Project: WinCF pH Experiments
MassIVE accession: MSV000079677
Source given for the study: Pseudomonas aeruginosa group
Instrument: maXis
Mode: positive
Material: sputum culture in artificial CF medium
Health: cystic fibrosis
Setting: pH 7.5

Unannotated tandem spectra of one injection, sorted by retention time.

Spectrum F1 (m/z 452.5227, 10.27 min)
452.5246  1000, 170.1889  145, 242.2859  134, 395.3820  117, 97.0803  110, 114.1012  97, 392.4330  97, 187.0304  90, 247.2367  89, 423.4662  89, 317.2502  87, 165.0575  83, 394.8071  83, 301.2832  82, 363.8800  80, 272.7024  79, 282.2974  79, 121.0799  77, 133.0988  77, 449.8813  77, 241.1332  73, 276.0542  73, 179.1119  72, 285.2851  72, 127.0597  70, 410.2805  70, 215.2715  69, 224.0950  69

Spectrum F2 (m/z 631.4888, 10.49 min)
631.4908  1000, 177.1127  188, 264.2683  159, 319.2268  159, 97.0813  141, 187.9040  135, 629.4756  134, 124.0900  131, 545.8508  122, 588.5972  121, 359.2429  117, 592.5583  112, 292.3086  107, 110.0787  106, 376.2503  106, 614.5993  106, 322.2090  104, 434.4170  104, 175.1500  102, 571.5496  102, 313.2690  101, 629.5158  98, 522.4001  96, 173.1590  94, 314.2802  94, 337.2759  93, 439.4913  93, 628.7811  88

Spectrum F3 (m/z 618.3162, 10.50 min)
333.0700  1000, 521.2271  936, 522.2239  495, 523.2264  427, 315.0571  412, 334.0746  293, 335.0692  258, 616.5797  191, 616.5432  103, 301.1409  100, 291.2409  99, 336.0573  96, 268.3045  88, 524.2363  87, 525.2392  87, 167.1089  86, 221.1404  86, 124.0880  84, 314.2047  84, 557.4823  82, 615.5814  82, 361.1805  80, 209.1209  78, 254.2836  78, 286.3025  78, 355.3001  78, 416.0774  78, 439.5177  76

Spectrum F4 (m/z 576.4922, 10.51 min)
576.5002  1000, 254.2840  335, 310.3513  130, 520.5751  124, 282.3107  108, 463.3102  94, 321.7010  92, 180.0944  87, 282.2785  86, 376.2218  82, 573.2813  82, 123.0803  81, 240.2567  81, 531.4379  81, 133.0846  78, 258.2165  77, 574.4033  77, 109.1035  76, 111.0869  76, 558.4795  75, 532.4052  73, 165.1617  72, 250.1199  72, 148.0902  71, 296.3379  71, 277.1411  68, 284.2981  68, 438.5011  68

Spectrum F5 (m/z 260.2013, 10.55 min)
260.2016  1000, 175.0866  778, 176.0901  234, 147.0896  196, 189.1056  172, 188.0948  163, 158.0836  72, 183.1094  68, 186.1101  67, 146.0776  66, 161.1263  65, 143.1073  64, 102.0643  63, 134.0798  62, 234.1913  61, 104.0581  60, 201.1395  60, 134.1673  59, 120.0575  58, 188.8210  58, 135.0714  57, 187.0913  57, 130.0835  55, 159.0899  54, 177.0910  53, 129.0744  51, 132.0733  51, 136.0922  48

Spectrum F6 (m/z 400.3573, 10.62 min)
400.3579  1000, 337.7580  138, 242.0251  117, 98.9810  110, 108.1008  110, 109.1013  110, 133.0978  108, 276.1786  108, 367.2458  105, 384.3304  99, 342.1229  94, 385.3326  89, 330.3105  84, 342.2737  84, 398.3722  80, 222.1671  78, 226.0803  78, 397.1670  75, 177.0422  73, 274.3154  70, 279.0933  70, 364.3186  70, 109.0660  66, 177.1665  66, 238.1996  64, 208.9597  63, 355.2172  63, 370.2996  54

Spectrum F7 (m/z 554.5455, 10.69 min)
311.2900  1000, 282.3119  890, 254.2824  699, 283.3149  477, 270.2754  452, 554.5493  429, 312.2919  342, 492.5484  342, 264.2691  270, 252.2631  247, 552.6168  234, 283.2769  212, 282.2726  203, 513.4057  181, 255.2844  172, 296.3266  170, 144.1150  166, 271.2838  166, 298.3122  160, 373.3247  160, 463.2590  160, 163.0239  154, 233.9678  137, 241.2817  137, 266.2807  137, 294.0811  137, 265.2683  133, 268.2935  133

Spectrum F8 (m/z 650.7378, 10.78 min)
264.3053  1000, 265.3078  241, 282.3181  163, 252.3057  124, 283.3240  90, 292.3504  67, 266.3183  55, 632.7338  49, 602.7076  41, 253.3036  41

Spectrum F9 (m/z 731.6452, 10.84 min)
184.0764  1000, 731.6472  546, 729.6146  200, 340.3170  187, 264.2704  178, 339.2897  154, 393.2517  137, 120.9681  128, 671.5415  128, 530.4672  123, 151.1098  121, 185.0687  121, 455.3271  121, 538.5838  121, 663.4820  119, 673.6462  117, 337.2803  115, 148.1701  112, 664.5448  112, 672.6276  112, 578.2738  110, 483.5289  108, 510.5627  108, 611.6674  108, 353.2911  106, 729.5125  106, 393.2950  104, 468.5280  104

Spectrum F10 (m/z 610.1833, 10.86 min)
355.0685  1000, 239.0936  384, 282.3127  261, 299.0578  252, 167.0563  229, 356.0677  225, 357.0684  186, 281.0522  136, 282.0540  115, 283.3200  102, 149.0454  92, 285.0065  92, 221.0810  90, 415.0369  88, 418.9982  77, 300.0651  76, 286.0088  73, 267.9964  73, 400.9836  68, 268.2980  67, 419.9884  65, 311.2599  62, 490.0490  61, 374.0886  56, 267.0010  55, 420.9849  55, 225.0428  54, 482.5333  54

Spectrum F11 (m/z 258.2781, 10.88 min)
175.0625  1000, 188.0673  347, 146.0607  224, 147.0670  219, 176.0665  120, 130.0689  100, 162.0533  97, 186.0683  91, 133.0518  85, 189.0744  85, 162.0996  81, 134.0558  76, 161.0517  76, 182.0971  76, 230.1625  76, 202.0943  71, 148.0646  70, 214.1224  70, 123.1174  68, 145.0788  68, 200.0968  68, 158.0581  67, 165.0077  65, 189.9178  64, 174.0550  63, 212.1230  60, 144.0678  57, 162.0818  57

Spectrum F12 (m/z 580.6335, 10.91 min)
282.3131  1000, 254.2825  765, 578.5237  367, 492.5539  302, 264.2636  231, 578.5419  224, 510.5653  206, 255.2837  198, 520.5835  196, 547.4985  184, 538.5934  178, 268.2946  177, 578.5518  155, 296.2994  151, 464.5271  151, 310.3437  139, 250.2829  135, 241.0271  133, 256.2585  131, 99.0422  129, 424.4600  127, 267.0518  125, 282.2734  124, 221.0957  122, 544.5815  120, 268.2519  118, 242.2831  114, 282.2333  114
